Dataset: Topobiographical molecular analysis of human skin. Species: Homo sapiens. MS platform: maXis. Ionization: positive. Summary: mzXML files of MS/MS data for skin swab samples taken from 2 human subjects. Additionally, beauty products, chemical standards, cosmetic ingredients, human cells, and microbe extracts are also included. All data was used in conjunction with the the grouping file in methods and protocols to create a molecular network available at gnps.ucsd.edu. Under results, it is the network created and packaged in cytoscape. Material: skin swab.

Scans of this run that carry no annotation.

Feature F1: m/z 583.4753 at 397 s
[117.0908:190]
[131.0692:139]
[133.0850:999]
[134.0897:169]
[161.1164:139]
[169.1941:196]
[177.1118:816]
[210.1163:152]
[213.2203:217]
[221.1378:511]
[222.1438:146]
[257.2457:454]
[265.1628:335]
[301.2735:491]
[302.2810:186]
[307.1718:122]
[371.2266:176]
[415.2520:369]
[416.2563:163]
[495.3854:152]
[539.4139:163]
[581.2383:271]

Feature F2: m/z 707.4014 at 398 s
[142.9383:140]
[175.1312:146]
[177.1157:158]
[221.1452:245]
[253.1868:140]
[283.1125:210]
[301.2712:210]
[337.1119:175]
[365.1332:771]
[366.1428:181]
[499.3572:204]
[515.3561:181]
[587.4119:999]
[588.4158:327]
[605.4300:362]
[606.4249:345]
[607.4243:327]
[616.4185:158]
[627.4653:187]
[628.4932:152]
[704.5409:164]
[705.3621:187]

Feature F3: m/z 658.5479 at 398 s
[133.0880:372]
[165.0766:194]
[177.1108:310]
[188.0968:201]
[212.1298:186]
[221.1360:449]
[271.2581:341]
[283.1703:248]
[283.2614:465]
[296.8073:209]
[309.1973:224]
[323.1914:186]
[366.2176:201]
[372.0695:248]
[379.0238:186]
[430.0714:209]
[459.2765:333]
[530.9395:302]
[561.3943:999]
[563.3958:224]
[641.4802:883]
[642.4836:457]

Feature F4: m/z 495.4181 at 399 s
[133.0855:999]
[134.0913:72]
[166.0909:72]
[169.1949:134]
[177.1126:542]
[188.1020:60]
[195.1207:56]
[213.2196:318]
[221.1366:195]
[239.1509:107]
[257.2481:271]
[258.2484:90]
[265.1620:60]
[283.1769:58]
[301.2737:232]
[302.2780:98]
[309.1914:85]
[327.1986:336]
[328.2032:54]
[395.2243:55]
[451.3612:74]
[486.3226:68]

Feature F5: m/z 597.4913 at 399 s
[115.0754:155]
[115.1125:402]
[117.0921:159]
[159.1384:102]
[173.1538:999]
[174.1591:133]
[175.1611:146]
[176.1562:97]
[177.1111:168]
[221.1408:150]
[231.1936:429]
[232.1971:155]
[233.1705:102]
[301.2708:186]
[323.1414:97]
[343.2811:102]
[347.2724:159]
[415.2574:137]
[542.8987:97]
[583.4405:676]
[584.4402:110]
[595.6865:106]

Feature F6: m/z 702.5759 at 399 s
[155.0938:190]
[163.0775:206]
[188.1025:206]
[190.1229:190]
[199.1256:198]
[265.1634:330]
[282.2550:206]
[283.2661:768]
[306.1970:198]
[307.2137:314]
[339.2081:198]
[339.6953:239]
[341.2140:264]
[365.1371:264]
[413.2035:239]
[503.2952:256]
[519.3401:338]
[590.9600:215]
[605.4248:561]
[627.4586:281]
[685.5107:999]
[686.5074:504]

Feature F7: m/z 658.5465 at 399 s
[117.0855:271]
[119.0774:284]
[171.1080:271]
[177.1128:271]
[183.2102:407]
[221.1390:765]
[265.1737:358]
[265.2245:284]
[275.1754:271]
[281.1538:296]
[283.2646:284]
[284.2727:296]
[311.2236:271]
[316.2948:333]
[341.2696:999]
[347.7342:358]
[459.2826:345]
[561.3952:321]
[574.3461:308]
[617.4260:296]
[641.4850:950]
[642.4859:666]

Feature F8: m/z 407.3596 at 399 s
[117.0984:92]
[133.0861:999]
[151.0960:229]
[163.0978:92]
[169.1946:304]
[177.1136:504]
[178.1185:96]
[195.1229:175]
[196.1210:154]
[213.1707:108]
[213.2191:154]
[239.1484:816]
[240.1482:142]
[245.1499:129]
[251.0402:96]
[257.2457:287]
[301.2750:279]
[311.2537:450]
[312.2581:187]
[363.3152:133]
[391.2101:158]
[404.2726:121]

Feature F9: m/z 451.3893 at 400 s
[111.1153:77]
[113.1325:66]
[114.0995:56]
[117.0905:84]
[133.0854:999]
[134.0866:68]
[169.1959:146]
[177.1122:634]
[178.1181:55]
[195.1210:91]
[210.1204:57]
[213.2227:129]
[221.1377:125]
[239.1483:122]
[257.2464:250]
[283.1752:658]
[284.1798:79]
[285.1772:71]
[301.2709:148]
[351.2018:67]
[363.3118:57]
[407.3350:203]

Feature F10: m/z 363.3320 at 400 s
[89.0599:81]
[106.0350:62]
[111.1174:69]
[117.0920:100]
[127.1458:112]
[133.0859:883]
[134.0900:131]
[151.0967:190]
[163.0801:75]
[164.0777:78]
[169.1890:103]
[177.0440:69]
[177.1110:359]
[178.1101:72]
[195.0589:81]
[195.1221:999]
[196.1322:72]
[207.2101:69]
[213.2172:84]
[257.2481:91]
[281.2440:66]
[319.2932:116]

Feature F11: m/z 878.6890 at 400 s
[133.0843:523]
[200.0581:619]
[207.1014:619]
[219.0776:500]
[221.1365:666]
[271.2649:690]
[283.2632:547]
[315.2886:452]
[340.1756:452]
[399.3113:761]
[420.2415:380]
[449.3208:523]
[469.2750:571]
[607.3356:571]
[781.5283:571]
[782.5222:594]
[802.3467:500]
[861.6090:999]
[862.6204:571]
[869.1315:476]
[874.5440:452]
[875.5631:500]

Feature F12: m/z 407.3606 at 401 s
[99.1153:81]
[117.0899:78]
[127.1480:107]
[133.0859:999]
[135.0901:75]
[155.0939:88]
[169.1970:250]
[177.1124:344]
[195.1210:81]
[209.1005:78]
[213.2130:97]
[221.1375:120]
[239.1496:846]
[245.1563:78]
[257.2503:266]
[297.2427:71]
[301.2733:117]
[311.2569:188]
[312.2648:84]
[363.3101:269]
[388.0769:91]
[391.2070:101]

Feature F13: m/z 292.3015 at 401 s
[107.0707:999]
[108.0723:98]
[142.0687:76]
[164.9491:98]
[169.1927:181]
[198.0582:69]
[213.2241:105]
[230.0015:72]
[275.2587:478]
[276.2629:217]
[277.2686:72]

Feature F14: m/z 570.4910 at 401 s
[133.0853:86]
[143.1086:41]
[161.1184:49]
[177.1125:128]
[183.2071:68]
[199.1313:58]
[209.1282:47]
[221.1376:90]
[249.1790:47]
[271.2608:60]
[279.2073:43]
[297.2408:999]
[298.2450:176]
[299.2455:41]
[310.1955:64]
[327.2035:77]
[367.1698:49]
[371.2260:203]
[372.2239:75]
[553.4316:561]
[554.4321:214]
[555.4376:47]

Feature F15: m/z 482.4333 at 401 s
[113.1332:65]
[133.0863:161]
[175.0998:82]
[178.8874:63]
[195.1217:87]
[204.1565:71]
[212.1358:60]
[215.0298:63]
[239.1487:65]
[271.2519:95]
[283.1765:599]
[284.1777:60]
[285.1082:60]
[305.1648:63]
[309.1615:73]
[335.2289:63]
[364.2195:63]
[465.3776:999]
[466.3791:191]
[467.1371:68]
[467.3893:98]
[468.3884:95]

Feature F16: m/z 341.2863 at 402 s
[99.0401:96]
[105.0331:360]
[163.0747:999]
[164.0735:117]
[203.1322:101]
[207.0986:96]
[269.1537:117]
[278.8120:101]
[301.1445:122]
[320.7729:137]
[328.6545:101]

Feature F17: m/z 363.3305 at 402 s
[105.0332:297]
[106.0362:281]
[125.1384:328]
[133.0869:999]
[151.0992:328]
[163.0733:515]
[164.0785:265]
[177.1121:375]
[178.1158:281]
[195.1203:827]
[196.1211:343]
[201.1479:312]
[213.2154:297]
[285.1921:328]
[315.2354:234]
[325.1992:375]
[327.1641:406]
[333.6981:312]

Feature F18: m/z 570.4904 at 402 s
[111.1164:171]
[121.1037:160]
[133.0839:213]
[147.0453:148]
[173.9940:130]
[177.1121:325]
[202.0880:154]
[230.1643:160]
[243.1526:171]
[271.2617:165]
[284.2680:136]
[297.2443:414]
[297.2769:142]
[309.1892:296]
[315.2842:325]
[366.0353:207]
[371.2268:751]
[372.2278:284]
[428.2637:136]
[530.1202:136]
[553.4332:999]
[554.4338:757]

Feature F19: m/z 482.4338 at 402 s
[118.0945:81]
[124.0775:77]
[133.0880:111]
[143.1038:74]
[148.9803:77]
[168.1098:91]
[177.1094:256]
[191.1085:94]
[195.1423:77]
[221.1425:114]
[227.2329:111]
[283.1757:706]
[284.1796:124]
[285.1826:141]
[287.2675:74]
[346.1827:77]
[384.7159:84]
[421.3537:118]
[465.3784:999]
[466.3841:279]
[467.3977:151]
[468.3970:84]

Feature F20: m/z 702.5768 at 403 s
[117.0889:207]
[123.0808:108]
[133.0861:226]
[155.0990:153]
[177.1101:207]
[205.1435:123]
[221.1403:187]
[259.0063:128]
[265.1613:128]
[271.2630:202]
[309.1966:123]
[315.2812:182]
[353.7853:148]
[359.3075:128]
[363.1883:202]
[365.1361:192]
[397.2541:118]
[398.2357:143]
[445.1144:113]
[503.3121:453]
[685.5071:999]
[686.5198:359]

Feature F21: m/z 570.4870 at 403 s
[118.0925:82]
[133.0859:243]
[137.0615:82]
[161.1160:82]
[168.1099:89]
[177.1117:136]
[195.1257:107]
[221.1404:178]
[243.9439:79]
[265.1619:121]
[271.2634:118]
[284.2463:93]
[315.2944:86]
[316.2932:82]
[371.2267:503]
[373.9055:82]
[421.3430:114]
[427.1784:79]
[529.0043:82]
[553.4295:999]
[554.4377:321]
[565.3486:86]

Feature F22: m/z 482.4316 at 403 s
[133.0860:137]
[146.0898:70]
[155.0965:73]
[157.0811:73]
[177.1104:300]
[183.2152:73]
[195.1302:95]
[207.1216:89]
[211.1265:140]
[221.1391:76]
[233.9958:73]
[265.1601:147]
[266.1647:70]
[275.0781:70]
[283.1735:776]
[284.1788:202]
[287.1430:73]
[456.2059:70]
[465.3787:999]
[466.3846:250]
[467.3880:110]
[477.1741:70]

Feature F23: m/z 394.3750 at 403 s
[133.0847:217]
[141.1624:77]
[156.0164:85]
[175.9823:81]
[177.1120:166]
[183.2090:77]
[195.1230:999]
[196.1246:225]
[271.2594:111]
[276.2123:74]
[317.0487:77]
[334.8760:85]
[355.2339:92]
[375.2993:63]
[377.2570:52]
[377.3281:973]
[378.3303:229]
[379.3148:133]

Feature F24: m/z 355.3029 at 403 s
[129.0676:487]
[141.0634:463]
[142.9346:512]
[171.1161:585]
[307.1827:463]
[331.2976:536]
[353.1831:463]
[353.2654:999]

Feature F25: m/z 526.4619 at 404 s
[125.0953:55]
[133.0872:130]
[177.1131:216]
[180.9998:73]
[183.2104:105]
[189.1267:53]
[221.1350:80]
[254.1404:58]
[255.2350:68]
[273.1250:58]
[309.1902:73]
[315.2907:236]
[327.2013:555]
[328.2047:339]
[358.2532:65]
[443.3454:63]
[471.2848:63]
[494.3006:90]
[509.0128:60]
[509.4052:999]
[510.4067:517]
[511.4142:130]

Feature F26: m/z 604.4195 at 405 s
[117.0705:97]
[121.0646:185]
[131.0696:109]
[133.0849:145]
[162.0965:101]
[163.0751:137]
[177.1244:685]
[204.1167:133]
[207.1017:516]
[208.1045:117]
[217.1206:153]
[219.1380:298]
[230.1161:101]
[251.1948:97]
[263.1637:999]
[264.1683:157]
[283.2635:133]
[290.2270:101]
[475.2376:278]
[531.3013:246]
[532.2982:149]
[587.4103:101]

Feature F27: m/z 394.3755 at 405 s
[89.9949:68]
[107.0681:54]
[111.1143:54]
[113.1332:122]
[127.1436:54]
[133.0857:119]
[146.0994:97]
[149.0230:85]
[151.0953:102]
[157.1035:68]
[177.1136:213]
[183.1377:71]
[195.1230:999]
[196.1255:179]
[197.1275:62]
[213.0316:54]
[249.2575:62]
[269.1831:54]
[352.1491:57]
[376.9794:54]
[377.3250:636]
[378.3295:159]

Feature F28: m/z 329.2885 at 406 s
[95.0848:66]
[97.0636:57]
[107.0853:49]
[109.1004:74]
[118.0851:53]
[121.1013:241]
[123.1167:202]
[135.1170:261]
[137.1329:155]
[139.1110:50]
[141.1286:49]
[149.0589:154]
[149.1336:114]
[153.1299:58]
[163.1485:131]
[219.2110:916]
[220.2119:192]
[237.2216:999]
[238.2235:196]
[255.2334:55]
[311.2581:441]
[312.2626:109]

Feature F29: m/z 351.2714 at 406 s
[89.0618:102]
[127.1480:73]
[128.1544:107]
[133.0861:107]
[145.1038:93]
[151.0968:999]
[152.1002:97]
[153.1022:102]
[319.1193:93]
[331.2958:93]
[333.3005:312]
[334.3021:249]
[348.7466:93]
[349.1646:102]

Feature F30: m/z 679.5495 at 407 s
[133.0866:43]
[202.1134:47]
[283.2621:42]
[284.2682:51]
[339.1095:47]
[350.2842:43]
[351.2506:999]
[352.2558:304]
[353.1725:138]
[365.1348:107]

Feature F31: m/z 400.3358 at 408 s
[103.0731:60]
[111.0095:96]
[129.0174:315]
[139.0032:178]
[157.0131:411]
[161.1387:60]
[185.0503:55]
[185.0811:999]
[186.0826:55]
[203.0916:112]
[207.1759:63]
[213.0745:296]
[213.1680:57]
[215.1814:55]
[217.0345:309]
[218.0341:66]
[227.2330:55]
[244.2016:60]
[259.1549:643]
[269.1380:123]
[361.2281:63]
[381.8590:57]

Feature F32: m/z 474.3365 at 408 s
[133.0853:101]
[177.1086:53]
[195.1238:136]
[209.1522:47]
[213.1621:47]
[315.2901:47]
[377.3254:999]
[378.3295:247]
[379.3365:45]
[457.3656:53]

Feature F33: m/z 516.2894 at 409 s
[105.0337:182]
[128.9501:53]
[166.0872:79]
[177.0902:999]
[178.0954:115]
[180.1473:67]
[189.0937:56]
[191.0618:70]
[271.1569:62]
[280.2513:53]
[287.1765:81]
[329.1809:56]
[377.1928:320]
[406.2477:67]
[406.7551:62]
[421.3549:118]
[434.2586:62]
[457.3407:59]
[497.8514:65]
[508.3442:56]
[513.3509:101]
[514.3556:115]

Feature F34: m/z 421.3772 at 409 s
[111.0082:470]
[133.0883:374]
[139.0022:193]
[157.0145:264]
[177.1145:168]
[185.0804:960]
[213.0768:509]
[214.0762:271]
[217.0316:348]
[239.1513:999]
[259.1518:728]
[260.1555:432]
[269.1341:206]
[270.1396:180]
[273.0960:412]
[274.0970:219]
[329.1612:567]
[361.2220:496]
[365.1938:213]
[377.3278:290]
[403.2262:206]
[419.2517:174]

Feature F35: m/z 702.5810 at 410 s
[97.1047:173]
[133.0864:508]
[177.1099:243]
[221.1377:202]
[251.1475:150]
[265.1688:162]
[271.2596:196]
[281.2437:266]
[282.2490:387]
[283.2607:335]
[311.2554:248]
[315.2864:329]
[327.1986:191]
[357.4254:162]
[361.2027:318]
[365.1371:208]
[503.3065:289]
[581.0078:144]
[594.0382:162]
[685.5126:999]
[686.5140:370]
[694.9570:202]

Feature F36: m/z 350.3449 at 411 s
[107.0672:43]
[117.0920:52]
[127.1434:72]
[133.0844:151]
[145.0582:41]
[151.0958:999]
[152.0993:110]
[155.1459:43]
[173.1334:41]
[183.2110:110]
[205.1632:46]
[317.2503:50]
[333.2984:376]
[334.3034:70]

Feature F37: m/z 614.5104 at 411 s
[133.0884:101]
[146.0897:64]
[147.1176:69]
[166.0872:64]
[177.1130:101]
[183.2084:94]
[221.1392:104]
[261.1189:67]
[265.1659:126]
[271.2640:158]
[315.2894:79]
[316.2912:84]
[328.1995:57]
[397.2381:113]
[409.1724:57]
[415.2555:168]
[416.2598:74]
[553.4440:81]
[597.4573:999]
[598.4567:121]
[599.4703:101]
[609.3754:62]

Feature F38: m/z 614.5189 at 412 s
[117.0912:80]
[133.0856:196]
[141.1105:77]
[177.1120:176]
[183.2119:130]
[190.1230:83]
[210.0300:70]
[221.1404:203]
[265.1637:110]
[271.2661:156]
[303.1986:70]
[309.1942:87]
[315.2862:110]
[316.2951:73]
[327.1984:97]
[337.1003:107]
[415.2544:393]
[416.2530:113]
[597.4573:999]
[598.4568:316]
[599.4568:87]
[612.4318:87]

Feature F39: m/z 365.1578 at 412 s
[243.1002:903]
[249.1852:999]
[250.9993:903]
[263.2145:903]
[297.1736:761]

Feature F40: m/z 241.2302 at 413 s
[95.0845:202]
[97.0643:120]
[107.0865:180]
[109.1020:266]
[111.0824:292]
[111.1159:273]
[115.0742:258]
[121.1016:329]
[123.1153:202]
[125.0954:213]
[135.1156:359]
[139.1079:127]
[149.1320:310]
[153.1275:138]
[154.1298:116]
[157.1234:146]
[163.1468:195]
[167.1443:228]
[181.1532:146]
[205.1958:999]
[206.2021:213]
[223.2056:464]

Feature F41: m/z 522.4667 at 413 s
[117.0899:81]
[121.0993:105]
[133.0857:196]
[134.1190:78]
[145.1214:999]
[146.1243:189]
[190.9518:111]
[193.1228:95]
[217.1796:230]
[225.1756:78]
[227.2328:98]
[233.0781:74]
[239.1513:74]
[289.2372:230]
[291.2383:78]
[315.2973:152]
[327.2067:354]
[399.3070:91]
[417.0644:88]
[443.3326:199]
[505.4065:260]
[509.4045:702]

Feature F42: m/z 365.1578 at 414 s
[105.0321:446]
[107.0714:517]
[142.9373:357]
[166.0283:357]
[189.1593:410]
[205.9871:339]
[243.0935:999]
[244.1052:410]
[282.2435:268]
[303.2783:339]
[305.2375:321]
[331.2836:375]
[335.0977:535]
[344.2155:339]
[350.3195:339]

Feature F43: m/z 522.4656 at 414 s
[95.0527:99]
[130.0753:111]
[131.0878:103]
[133.0856:127]
[145.1225:999]
[146.1231:174]
[183.2093:135]
[187.1440:123]
[221.1400:119]
[223.1604:91]
[236.0286:103]
[239.1470:127]
[275.2085:111]
[289.2441:115]
[315.2849:166]
[327.2011:749]
[443.3330:155]
[503.8715:95]
[505.3521:123]
[505.4056:115]
[506.4158:119]
[509.4057:738]

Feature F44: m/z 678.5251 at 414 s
[95.0837:161]
[107.0816:258]
[112.0825:148]
[124.0886:148]
[155.0989:155]
[174.1605:271]
[177.1133:187]
[193.1063:155]
[205.1262:155]
[231.1879:168]
[283.2658:155]
[337.1015:226]
[338.0998:174]
[353.1695:329]
[365.1354:999]
[366.1364:264]
[389.2515:425]
[403.3380:174]
[501.3380:226]
[570.7975:161]
[674.5353:206]
[675.4598:200]

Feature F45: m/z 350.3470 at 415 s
[119.0858:113]
[133.0858:142]
[151.0961:999]
[152.1001:55]
[183.2136:51]
[331.2628:52]
[333.2079:40]
[333.3008:339]
[334.3055:63]

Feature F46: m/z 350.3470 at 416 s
[125.1339:61]
[127.1502:53]
[133.0865:86]
[138.9578:53]
[151.0956:999]
[152.0989:166]
[163.1080:58]
[170.0798:53]
[183.2076:55]
[195.1339:53]
[212.0807:55]
[225.1424:50]
[227.2268:53]
[310.1444:58]
[331.2623:83]
[332.2629:47]
[333.2982:269]
[334.3049:117]
[347.7343:75]

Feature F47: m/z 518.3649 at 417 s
[124.0819:56]
[124.9894:56]
[143.0015:69]
[165.1329:67]
[174.1250:56]
[177.0916:88]
[186.1142:56]
[200.1284:56]
[217.1778:53]
[233.1179:61]
[234.0777:80]
[239.1484:144]
[287.2236:67]
[312.1960:53]
[415.1380:61]
[421.3508:999]
[422.3579:166]
[423.3528:61]
[438.3792:206]
[439.3780:96]
[441.2801:61]
[515.3715:72]

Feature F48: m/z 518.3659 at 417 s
[105.0362:42]
[121.0992:42]
[127.1480:56]
[133.0865:48]
[135.1154:48]
[161.1411:50]
[177.0939:52]
[178.0966:65]
[195.1478:50]
[199.1284:58]
[281.2531:56]
[287.1562:44]
[315.2860:52]
[414.1987:48]
[417.2593:46]
[421.3521:999]
[422.3520:181]
[423.3533:52]
[438.3792:435]
[439.3815:227]
[443.3242:64]
[515.3693:54]

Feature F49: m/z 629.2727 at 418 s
[105.0382:448]
[119.0861:489]
[131.0628:489]
[132.9771:428]
[146.9898:408]
[163.0750:999]
[183.0946:428]
[188.0970:489]
[201.1647:408]
[205.0180:428]
[210.1165:448]
[261.1078:652]
[311.2483:469]
[314.3003:448]
[337.1024:489]
[353.2579:428]
[391.3382:428]
[401.2603:448]
[403.3259:509]
[507.2554:448]
[554.3638:551]
[612.7272:509]

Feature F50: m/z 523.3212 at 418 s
[327.2021:44]
[443.3346:999]
[444.3374:261]
[445.3378:56]
[509.4055:118]

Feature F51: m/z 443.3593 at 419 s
[117.0683:411]
[126.0720:451]
[128.0373:451]
[133.0871:451]
[136.1119:588]
[203.1804:372]
[275.2019:392]
[300.2548:353]
[347.3105:549]
[361.2129:372]
[377.2689:372]
[397.1887:686]
[409.3026:431]
[440.3182:313]
[441.2965:392]
[441.3439:999]

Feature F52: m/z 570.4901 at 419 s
[133.0856:101]
[135.1016:127]
[177.1122:200]
[211.2063:275]
[272.2665:104]
[282.1283:93]
[309.1928:87]
[315.2853:119]
[316.3162:104]
[359.3141:119]
[371.2274:304]
[443.3327:684]
[444.3376:185]
[465.3833:139]
[487.3574:999]
[488.3638:435]
[489.3726:98]
[509.4010:98]
[551.3645:96]
[553.4296:750]
[554.4362:356]
[555.4468:87]

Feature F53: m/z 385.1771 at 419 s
[141.0917:55]
[149.9842:69]
[184.0239:52]
[185.1016:52]
[253.0493:80]
[261.1800:58]
[273.0283:999]
[274.0307:115]
[275.0379:88]
[282.1268:63]
[283.1298:63]
[285.1729:71]
[291.0388:102]
[291.7259:60]
[301.1458:63]
[303.1793:74]
[307.2666:66]
[324.3422:58]
[367.3830:58]
[371.3224:55]
[383.2784:74]
[385.1715:349]

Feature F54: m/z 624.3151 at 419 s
[105.0330:299]
[106.0354:95]
[123.0477:44]
[124.0820:42]
[143.1085:44]
[163.0752:999]
[164.0789:145]
[188.1053:52]
[221.1172:155]
[250.2534:46]
[251.0561:52]
[283.2648:67]
[284.1522:46]
[288.0700:46]
[298.1688:48]
[369.1362:131]
[370.1374:50]
[427.1763:52]
[487.3715:46]
[607.2631:69]
[621.4227:59]
[622.3615:42]

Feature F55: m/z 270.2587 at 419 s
[109.1027:46]
[209.1896:52]
[211.2077:143]
[229.2166:999]
[230.2202:157]
[247.2257:288]
[248.2264:79]

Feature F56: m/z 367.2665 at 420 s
[181.0558:55]
[201.1507:58]
[202.1558:41]
[243.1004:55]
[317.1866:43]
[328.1609:41]
[339.1660:65]
[341.1679:41]
[365.1358:999]
[365.2710:87]

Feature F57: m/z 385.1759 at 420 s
[105.0709:78]
[107.0878:83]
[124.9961:87]
[129.0698:78]
[146.0297:120]
[160.0904:83]
[186.0387:83]
[199.9007:103]
[200.9816:78]
[227.0711:120]
[251.1664:78]
[251.2137:78]
[273.0288:999]
[274.0297:132]
[275.2086:103]
[282.1269:111]
[285.1754:87]
[337.1609:83]
[345.2401:83]
[366.7165:99]
[383.3289:83]
[385.1726:396]

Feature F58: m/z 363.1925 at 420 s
[95.0488:116]
[106.0329:116]
[123.1161:110]
[126.0965:116]
[150.0232:110]
[152.0598:110]
[163.0738:200]
[164.0776:284]
[169.1942:121]
[177.0150:116]
[177.0467:110]
[201.1478:579]
[202.1530:294]
[213.1679:121]
[232.0806:116]
[251.0466:999]
[251.2413:121]
[252.0526:205]
[281.1607:110]
[327.2556:263]
[328.2593:116]
[363.1956:142]

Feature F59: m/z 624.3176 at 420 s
[99.0401:46]
[105.0327:218]
[106.0382:46]
[163.0751:999]
[164.0787:108]
[171.0431:46]
[208.0524:44]
[221.1176:180]
[261.1136:46]
[277.0984:46]
[295.1792:51]
[369.1343:160]
[370.1416:63]
[403.2861:49]
[405.2969:53]
[408.7866:44]
[427.1723:82]
[487.3687:46]
[542.2878:53]
[543.2605:49]
[610.5197:46]
[621.4290:55]

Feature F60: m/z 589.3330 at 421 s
[141.1153:418]
[142.9401:597]
[177.1112:373]
[193.1284:418]
[195.0580:448]
[233.1753:328]
[241.1231:373]
[243.1246:358]
[258.1557:373]
[281.0940:343]
[299.1240:432]
[338.7142:373]
[351.8655:388]
[465.3831:432]
[469.3430:999]
[470.3541:373]
[477.6807:358]
[485.3443:731]
[509.3503:343]
[510.4261:775]
[546.3431:358]
[551.3588:418]

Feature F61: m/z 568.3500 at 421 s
[117.0877:85]
[133.0849:78]
[141.1129:74]
[171.0951:67]
[186.9700:99]
[196.1295:71]
[254.1369:71]
[287.1765:85]
[312.2980:71]
[388.1982:74]
[485.5123:74]
[486.7440:71]
[487.2574:67]
[487.2961:78]
[487.3596:999]
[488.3606:266]
[489.3618:71]
[534.9974:99]
[537.9952:78]
[540.0077:81]
[552.3623:78]
[553.4255:67]

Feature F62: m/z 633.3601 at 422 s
[133.0814:506]
[168.1072:270]
[177.1122:423]
[190.1137:306]
[195.0596:411]
[234.1477:282]
[254.1464:270]
[311.2923:776]
[318.7180:270]
[330.1917:270]
[331.2112:353]
[436.3782:458]
[513.3762:999]
[514.3761:799]
[553.3719:353]
[553.4340:294]
[554.3733:317]
[622.9423:435]
[625.7188:282]
[630.2339:447]
[631.2520:741]
[631.4340:447]

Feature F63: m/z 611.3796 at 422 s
[133.0848:78]
[177.1071:52]
[180.0086:52]
[210.1194:52]
[243.1683:54]
[244.1642:54]
[296.2357:56]
[327.7576:63]
[372.2386:85]
[395.3648:63]
[415.8067:59]
[487.3539:52]
[511.4058:56]
[531.3862:999]
[532.3921:216]
[563.8883:56]
[567.4631:61]
[592.4014:59]
[600.9340:54]
[601.4356:92]
[603.3880:75]
[609.4332:125]
